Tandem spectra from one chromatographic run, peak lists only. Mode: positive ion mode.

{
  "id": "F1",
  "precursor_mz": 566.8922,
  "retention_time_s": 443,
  "peaks": [[87.0509,26],[103.0446,29],[117.0970,100],[118.0986,28],[131.0740,24],[165.0967,40],[175.1380,78],[419.2290,25],[535.3132,30],[540.3574,33]]
}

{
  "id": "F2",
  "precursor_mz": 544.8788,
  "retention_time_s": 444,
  "peaks": [[99.0868,47],[103.0423,63],[117.0961,86],[157.1276,48],[175.1377,100],[233.1812,30],[236.0786,59],[331.2122,35],[433.2448,36],[518.3485,67]]
}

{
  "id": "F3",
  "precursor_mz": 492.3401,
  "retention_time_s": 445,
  "peaks": [[103.0808,25],[117.0966,21],[131.0740,100],[155.0185,14],[165.0954,28],[175.1466,13],[203.1820,13],[205.1267,28],[215.1500,14],[447.3010,23]]
}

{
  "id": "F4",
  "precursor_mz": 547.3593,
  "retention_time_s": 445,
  "peaks": [[99.0853,49],[103.0436,83],[117.0956,100],[175.1359,50],[233.1778,46],[236.0778,92],[375.2024,74],[433.2421,43],[491.2842,45],[518.3410,45]]
}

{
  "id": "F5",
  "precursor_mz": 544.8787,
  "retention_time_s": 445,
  "peaks": [[87.0505,51],[103.0446,63],[117.0963,74],[157.1264,35],[175.1363,100],[236.0788,49],[375.1983,68],[433.2440,44],[491.2808,43],[543.3704,38]]
}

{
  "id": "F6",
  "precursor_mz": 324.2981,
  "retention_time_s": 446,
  "peaks": [[67.0590,8],[81.0742,11],[93.0774,5],[95.0904,15],[109.1057,5],[184.2104,7],[186.2260,100],[187.2286,6],[306.2825,13],[307.2680,6]]
}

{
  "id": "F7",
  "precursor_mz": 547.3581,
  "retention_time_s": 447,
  "peaks": [[103.0433,80],[117.0937,100],[184.0775,57],[236.0775,81],[313.2010,40],[375.2001,48],[389.2527,36],[433.2426,48],[491.2866,71],[518.3408,38]]
}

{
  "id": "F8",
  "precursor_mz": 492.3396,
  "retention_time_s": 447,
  "peaks": [[95.0914,23],[103.0781,36],[109.1058,26],[123.1191,24],[131.0746,100],[133.0894,24],[155.0169,35],[165.0942,56],[205.1282,34]]
}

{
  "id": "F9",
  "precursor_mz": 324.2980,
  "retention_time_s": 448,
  "peaks": [[62.0670,5],[81.0763,23],[95.0910,25],[105.0741,6],[109.1066,15],[133.1043,8],[184.2089,7],[186.2255,100],[306.2842,11],[307.2611,6]]
}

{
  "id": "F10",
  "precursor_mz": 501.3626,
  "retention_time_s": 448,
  "peaks": [[117.0976,2],[131.0758,3],[165.0986,1],[467.3073,4],[467.8165,3],[498.3302,3],[498.3651,1],[499.3417,9],[499.3724,8],[501.3560,100]]
}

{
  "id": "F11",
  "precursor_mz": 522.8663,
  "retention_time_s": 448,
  "peaks": [[117.0573,32],[117.0971,47],[175.1366,46],[184.0773,100],[313.2056,32],[331.1752,50],[383.1837,45],[389.2110,51],[496.3327,38],[496.8368,32]]
}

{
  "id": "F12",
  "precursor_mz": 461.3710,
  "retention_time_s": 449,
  "peaks": [[95.0905,7],[123.1225,6],[135.1232,8],[149.1008,6],[159.1222,5],[163.1157,7],[165.0947,100],[177.0967,8],[191.1106,11],[205.1270,11]]
}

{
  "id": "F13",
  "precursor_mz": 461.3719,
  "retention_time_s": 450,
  "peaks": [[137.0996,8],[149.0998,8],[151.0816,7],[165.0949,100],[166.0988,14],[175.1516,7],[177.0959,10],[191.1109,10],[205.1252,9],[425.3432,8]]
}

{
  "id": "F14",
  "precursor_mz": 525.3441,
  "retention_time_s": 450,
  "peaks": [[104.1126,30],[117.0949,50],[175.1379,28],[184.0777,96],[383.1872,29],[389.2150,82],[429.2853,33],[447.2560,61],[496.3315,100],[505.3026,28]]
}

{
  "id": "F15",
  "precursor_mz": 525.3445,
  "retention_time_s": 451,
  "peaks": [[115.0806,27],[117.0591,35],[117.0956,66],[184.0786,100],[389.2188,24],[447.2588,42],[496.3357,31],[496.8316,49],[522.3317,24],[523.3126,26]]
}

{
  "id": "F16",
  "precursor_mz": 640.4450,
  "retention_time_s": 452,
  "peaks": [[117.0956,18],[131.0746,21],[165.0955,100],[166.1003,9],[175.1371,11],[279.2365,6],[429.3729,7],[469.3669,15],[606.4017,12],[606.9033,7]]
}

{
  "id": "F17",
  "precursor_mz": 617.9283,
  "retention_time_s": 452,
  "peaks": [[103.0804,29],[117.0961,41],[131.0747,100],[175.1373,47],[233.1788,20],[477.9958,14],[540.0016,21],[584.3854,74],[584.8820,25],[585.3932,19]]
}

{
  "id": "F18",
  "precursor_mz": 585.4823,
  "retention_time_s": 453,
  "peaks": [[95.0912,13],[109.1063,12],[131.0742,23],[235.2099,11],[261.2227,24],[279.2352,100],[280.2392,20],[297.2452,29],[583.3579,45],[583.8597,29]]
}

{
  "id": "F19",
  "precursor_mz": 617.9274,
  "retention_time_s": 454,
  "peaks": [[103.0456,34],[117.0959,100],[131.0754,78],[175.1200,23],[175.1384,61],[233.1754,46],[540.0083,37],[558.0071,19],[584.3851,52],[584.8777,23]]
}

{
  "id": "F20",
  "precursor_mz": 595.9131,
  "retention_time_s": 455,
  "peaks": [[103.0431,42],[117.0952,86],[131.0775,43],[151.0807,39],[175.1364,100],[233.1796,42],[562.3735,43],[562.8664,33],[569.3814,33],[593.3590,33]]
}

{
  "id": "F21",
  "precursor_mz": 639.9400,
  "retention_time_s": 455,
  "peaks": [[108.0902,41],[117.0959,96],[118.0996,37],[131.0748,46],[165.0950,46],[175.1367,100],[507.2738,39],[613.4076,37],[636.4220,67],[636.9253,41]]
}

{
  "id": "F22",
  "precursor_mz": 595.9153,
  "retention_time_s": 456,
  "peaks": [[117.0960,100],[175.1363,82],[233.1784,53],[313.2006,29],[419.2241,30],[429.2850,29],[477.2718,27],[535.3129,40],[569.3826,27],[593.3496,39]]
}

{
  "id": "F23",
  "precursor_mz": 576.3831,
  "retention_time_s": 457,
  "peaks": [[87.0512,62],[99.0852,50],[103.0435,55],[108.0905,49],[117.0964,100],[175.1361,100],[233.1801,52],[375.1989,65],[491.2872,43],[547.3697,56]]
}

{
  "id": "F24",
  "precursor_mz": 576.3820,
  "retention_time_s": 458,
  "peaks": [[87.0508,52],[99.0848,46],[103.0434,42],[117.0969,100],[157.1251,45],[175.1364,83],[375.2005,47],[433.2419,36],[547.3649,36],[549.3276,45]]
}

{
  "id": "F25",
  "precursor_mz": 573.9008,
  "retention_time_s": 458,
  "peaks": [[87.0492,34],[103.0431,31],[117.0955,100],[157.1085,27],[175.1379,70],[233.1773,46],[375.2041,39],[433.2422,30],[491.2843,44],[547.3647,28]]
}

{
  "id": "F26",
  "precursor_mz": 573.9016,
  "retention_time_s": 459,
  "peaks": [[87.0492,39],[103.0434,39],[108.0932,26],[117.0961,100],[175.1368,46],[375.2028,34],[433.2409,30],[491.2885,39],[547.3683,30],[549.3275,32]]
}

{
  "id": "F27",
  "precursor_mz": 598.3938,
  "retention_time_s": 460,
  "peaks": [[103.0441,84],[131.0744,49],[175.1164,45],[361.1876,47],[419.2293,51],[462.2737,44],[477.2689,55],[595.4520,100],[596.3567,49],[596.4569,54]]
}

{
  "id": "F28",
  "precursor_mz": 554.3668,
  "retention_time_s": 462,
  "peaks": [[99.0838,38],[117.0957,100],[157.1254,34],[233.1778,43],[331.1747,45],[389.2426,47],[447.2636,38],[505.2931,35],[525.3531,83],[525.8532,55]]
}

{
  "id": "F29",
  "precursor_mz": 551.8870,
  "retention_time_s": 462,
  "peaks": [[117.0599,36],[117.0958,63],[157.1076,35],[175.1363,72],[233.1750,49],[389.2169,36],[389.2502,49],[447.2911,32],[505.3156,33],[525.3538,100]]
}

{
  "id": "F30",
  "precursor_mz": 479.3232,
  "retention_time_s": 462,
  "peaks": [[107.0896,13],[165.0966,58],[191.1119,13],[205.1260,15],[326.1900,18],[327.1958,77],[328.1975,27],[395.2587,100],[396.2654,30],[461.2992,27]]
}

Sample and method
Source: Mus musculus
MS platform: impact
Study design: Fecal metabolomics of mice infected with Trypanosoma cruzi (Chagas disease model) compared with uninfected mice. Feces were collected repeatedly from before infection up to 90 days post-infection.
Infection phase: post
Method: LC-MS C18 positive ESI, maXis Impact
Treatment: uninfected control
Health: healthy
Time: day 14 post-infection
Latitude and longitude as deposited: 32.84 N, 117.26 W
Material: feces
Extract: 50% methanol
